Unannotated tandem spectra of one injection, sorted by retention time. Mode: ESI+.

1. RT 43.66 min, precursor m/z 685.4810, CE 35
(667.3969 100) (585.4688 67) (600.4970 57) (471.2464 56) (555.5189 55) (626.4319 52) (595.3650 46) (658.4155 31) (534.9302 30) (426.4496 29) (476.3220 29) (348.8845 28) (573.2434 27) (373.1818 23) (642.6080 23) (583.7592 22) (261.1220 20) (406.9376 18) (412.3337 12) (276.3371 11) (411.2302 11) (378.1351 9) (239.0523 7) (491.3306 7)

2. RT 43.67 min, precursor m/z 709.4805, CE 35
(597.4905 100) (596.3464 12) (611.0794 5) (579.5168 5)

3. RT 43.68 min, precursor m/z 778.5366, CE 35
(500.4357 100) (759.4804 37) (549.1503 35) (760.4547 33) (666.0692 25) (595.6805 20) (680.7269 18) (616.2610 17) (403.1163 15) (699.4646 12) (518.4395 12) (743.0186 12) (517.7622 12) (648.5530 11) (729.6004 11) (322.0762 11) (315.3480 11) (267.1710 10) (468.3370 10) (679.6187 10) (325.1924 9) (588.5173 9) (575.2741 8) (754.0588 8) (503.5084 8) (723.5047 8) (639.5969 7) (558.6755 7) (445.7370 7) (505.2867 7) (547.2436 6) (453.1517 6) (461.0978 6) (615.4215 5) (379.1309 5) (345.0626 5)

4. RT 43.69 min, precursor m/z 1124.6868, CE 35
(1065.6594 100) (1066.6476 88) (1106.6874 23) (1105.6644 22) (994.5875 6) (995.5699 6)

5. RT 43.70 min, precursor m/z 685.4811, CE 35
(573.3853 100) (536.6158 45) (432.3131 36) (587.6025 30) (667.1586 27) (653.0567 25) (429.3562 24) (568.8010 24) (407.0057 23) (568.0449 23) (317.3096 19) (430.1913 16) (260.9125 15) (319.1260 14) (585.4811 11) (599.2946 11) (667.8795 11) (473.1641 10) (331.0132 9) (583.3301 8) (555.0613 8) (481.2430 7) (213.0217 7) (447.3773 7) (484.0422 6) (227.0737 5) (502.9960 5) (569.4343 5) (433.1189 5)

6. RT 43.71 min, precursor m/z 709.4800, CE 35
(597.5198 100) (611.4701 5)

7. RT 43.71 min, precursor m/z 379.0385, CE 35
(310.9499 100) (309.9711 30)

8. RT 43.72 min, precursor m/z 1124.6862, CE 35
(1065.6603 100) (1066.6570 82) (1105.6461 25) (1106.6447 21) (994.5719 9) (995.5952 6)

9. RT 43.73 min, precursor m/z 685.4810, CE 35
(573.3834 100) (587.3442 78) (666.7211 65) (299.3326 51) (675.9786 43) (432.1286 32) (428.9930 32) (541.9648 28) (415.2478 26) (407.1195 25) (667.5162 23) (270.9491 22) (439.4125 15) (635.5391 15) (505.5516 13) (654.5051 13) (266.9667 13) (564.8319 13) (237.2157 11) (421.2579 10) (669.1763 9) (403.3368 7) (473.4232 6) (195.1799 5) (305.3482 5) (605.5491 5) (243.0481 4)

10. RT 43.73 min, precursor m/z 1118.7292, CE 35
(722.6801 100) (1069.6748 83) (866.3970 50) (880.6825 46) (875.1451 44) (588.7880 43) (763.7030 42) (833.6238 38) (658.3401 36) (877.7124 30) (1060.9099 18) (737.4412 13) (1091.2361 10)

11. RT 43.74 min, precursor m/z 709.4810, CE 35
(597.5716 100) (596.9325 12)

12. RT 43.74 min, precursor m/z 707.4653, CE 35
(595.4702 100) (613.5271 8) (609.4046 8) (675.4423 5) (689.5880 5) (627.6076 5) (559.4986 4)

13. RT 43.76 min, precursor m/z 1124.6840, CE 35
(1065.7146 100) (1066.6552 86) (1105.6720 22) (1106.6904 22) (994.5480 8) (995.6630 6)

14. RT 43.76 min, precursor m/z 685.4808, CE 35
(587.6115 100) (653.0981 49) (431.2153 43) (665.0734 32) (459.6886 32) (275.3438 32) (432.3244 28) (605.7509 28) (461.1223 24) (557.4745 24) (473.3904 21) (548.3785 20) (573.6196 18) (472.4246 16) (376.2076 16) (433.2217 15) (305.1187 15) (328.3110 12) (292.9602 11) (572.5957 9) (313.0593 8) (666.4190 8) (488.4420 8) (471.2011 7) (503.5427 7) (341.9019 6) (668.6216 5)

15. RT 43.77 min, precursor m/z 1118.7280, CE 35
(1007.4142 100) (954.4731 84) (962.4493 57) (694.1721 54) (944.3438 50) (1091.9146 43) (1005.9004 41) (878.0797 37) (791.2661 32) (1021.5653 26) (676.6607 26) (683.4895 21) (765.8694 20) (822.5125 15) (861.1410 14)

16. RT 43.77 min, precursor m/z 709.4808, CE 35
(597.4786 100) (596.5458 5)

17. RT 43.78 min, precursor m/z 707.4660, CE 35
(595.5119 100) (609.4252 10) (689.4530 10) (613.5173 5)

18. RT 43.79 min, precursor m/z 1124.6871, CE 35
(1065.7266 100) (1066.6210 73) (1105.6967 21) (1106.6843 19) (994.6604 6) (995.6522 5) (1095.6808 4)

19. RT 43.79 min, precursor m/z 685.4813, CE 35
(573.4061 100) (667.3343 74) (587.4122 44) (497.3433 34) (333.2908 31) (657.5673 24) (337.4131 23) (447.1014 18) (669.8687 18) (335.3530 17) (600.2886 16) (511.3431 16) (429.2316 15) (409.2779 15) (503.2710 14) (539.3807 13) (614.8333 13) (349.4056 12) (475.3522 11) (668.2570 10) (628.2767 9) (425.3873 8) (221.0561 7) (303.1395 7) (641.3442 5) (373.0206 5) (308.0470 5) (258.9874 4)

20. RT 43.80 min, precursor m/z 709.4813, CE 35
(597.5574 100) (596.8859 14) (691.4436 5)

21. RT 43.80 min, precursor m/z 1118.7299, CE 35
(1091.7432 100) (903.8914 66) (761.4060 57) (1062.9780 32) (666.0099 31) (1060.8621 31) (1008.4268 20) (890.2552 17) (963.0765 15)

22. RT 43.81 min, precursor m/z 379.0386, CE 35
(311.0002 100) (310.0029 30)

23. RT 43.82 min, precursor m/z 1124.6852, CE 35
(1066.6063 100) (1065.6549 73) (1106.6748 26) (1105.7140 16) (994.6426 6) (995.7460 6)

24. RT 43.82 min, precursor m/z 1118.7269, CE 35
(763.6899 100) (1091.3594 78) (1090.6743 59) (910.7628 50) (1008.5605 48) (745.1243 32) (1000.3967 30) (951.4366 24) (896.4747 24) (447.1636 18)

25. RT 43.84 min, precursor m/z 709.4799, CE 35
(597.5098 100) (691.6111 9) (467.5081 8) (596.4722 6) (471.3489 5) (611.4422 5)

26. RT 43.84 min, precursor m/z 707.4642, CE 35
(595.5751 100) (689.2394 11) (433.7015 9) (609.3983 6) (594.9490 5) (559.8037 5) (573.4887 5) (451.2164 5) (613.5327 4) (438.1376 4)

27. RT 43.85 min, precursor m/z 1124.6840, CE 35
(1066.6609 100) (1065.6788 97) (1106.6469 28) (1105.6306 22) (994.6469 7) (995.7338 6)

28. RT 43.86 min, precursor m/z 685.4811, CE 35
(573.3955 100) (667.0442 52) (447.4592 44) (574.2662 41) (430.0714 37) (472.9809 36) (587.3010 32) (648.8032 30) (524.2819 29) (429.4466 27) (472.1884 26) (305.1968 24) (622.4968 20) (373.0940 18) (407.0521 17) (625.3873 17) (605.3260 16) (668.6716 16) (667.6493 13) (277.1859 13) (345.1846 13) (349.0875 12) (499.5176 12) (612.9359 11) (335.1170 10) (383.4145 10) (404.8522 10) (640.2995 9) (329.9274 9) (626.4898 8) (611.6302 8) (576.1998 7) (264.2195 7) (397.3811 7) (629.8768 6)

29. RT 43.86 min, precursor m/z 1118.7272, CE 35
(736.8256 100) (1091.8909 88) (693.9719 75) (898.5190 66) (877.3440 64) (763.1646 49) (1075.7854 37) (654.4712 32) (1090.2234 31) (623.8389 30) (722.3595 25) (847.2894 25) (792.7133 25) (1089.6101 20) (420.1391 20) (1074.5740 18) (1100.3809 18) (1008.6793 17) (793.9199 15) (781.4518 14)

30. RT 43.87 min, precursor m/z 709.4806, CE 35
(597.5046 100) (691.1828 16) (611.4670 8) (596.1034 6)

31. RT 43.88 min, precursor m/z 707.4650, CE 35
(595.4556 100) (609.5004 9) (613.5368 7) (497.4957 6) (451.2953 5) (525.4538 5) (521.3042 5) (573.4112 4) (469.1794 4) (287.3459 4)

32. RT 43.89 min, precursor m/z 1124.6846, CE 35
(1065.7001 100) (1066.6429 92) (1106.6644 23) (1105.6735 22) (994.5996 7) (995.6160 6) (1038.5996 4)

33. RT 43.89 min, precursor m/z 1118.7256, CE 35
(1040.4189 100) (1101.4504 88) (945.4603 82) (994.1162 55) (650.6641 42) (989.8879 32) (748.3264 27) (1063.1228 24) (919.6619 21) (913.6121 17) (896.6403 16) (1091.9730 13)

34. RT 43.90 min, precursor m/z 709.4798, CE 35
(597.4847 100) (596.5510 39) (611.6037 12) (610.9710 7) (595.8371 6) (620.4175 5) (453.2393 5) (691.2512 4) (615.5795 4) (471.1714 4)

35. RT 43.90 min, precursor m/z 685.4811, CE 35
(587.5544 100) (585.0624 71) (317.2115 62) (447.3126 61) (627.2404 61) (573.6682 49) (668.3053 42) (625.8415 39) (430.3297 39) (461.4078 36) (611.4588 35) (510.4683 33) (273.0179 27) (474.3201 27) (517.0880 18) (274.1706 16) (375.1946 16) (667.1633 15) (416.8716 14) (335.3952 13) (593.4157 13) (292.2167 12) (359.3527 9) (333.2239 9) (473.2354 9) (411.1470 6)

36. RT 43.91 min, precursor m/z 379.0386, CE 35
(310.9612 100) (309.9959 32)

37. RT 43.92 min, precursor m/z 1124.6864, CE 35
(1066.6653 100) (1065.6660 80) (1106.6450 26) (1105.6619 19) (995.6100 7) (994.5962 7) (1038.7307 5)

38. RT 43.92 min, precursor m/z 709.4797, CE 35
(597.5753 100) (596.8338 9)

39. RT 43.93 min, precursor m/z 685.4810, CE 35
(573.5436 100) (667.7015 61) (587.5208 60) (473.6622 55) (466.0710 52) (415.1674 49) (317.1069 31) (668.7127 30) (497.1391 26) (403.3315 25) (425.7682 24) (605.7151 24) (429.8773 23) (524.6075 22) (511.7114 16) (322.0857 13) (594.3005 13) (271.0392 13) (217.1758 11) (499.2371 8) (397.6587 7)

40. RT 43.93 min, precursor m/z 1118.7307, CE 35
(630.5450 100) (1091.5702 58) (763.4974 52) (1101.6776 47) (962.2113 41) (889.2423 30) (1075.8269 29) (1019.7437 28) (887.1836 27) (1020.6226 18) (1089.6516 8)

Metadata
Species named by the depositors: Brassica oleracea var. capitata
Instrument: LTQ-FT (Thermo Fisher Scientific)
Sample: cultivar: Satsukiou; organism: Brassica oleracea var. capitata; tissue: leaf
Data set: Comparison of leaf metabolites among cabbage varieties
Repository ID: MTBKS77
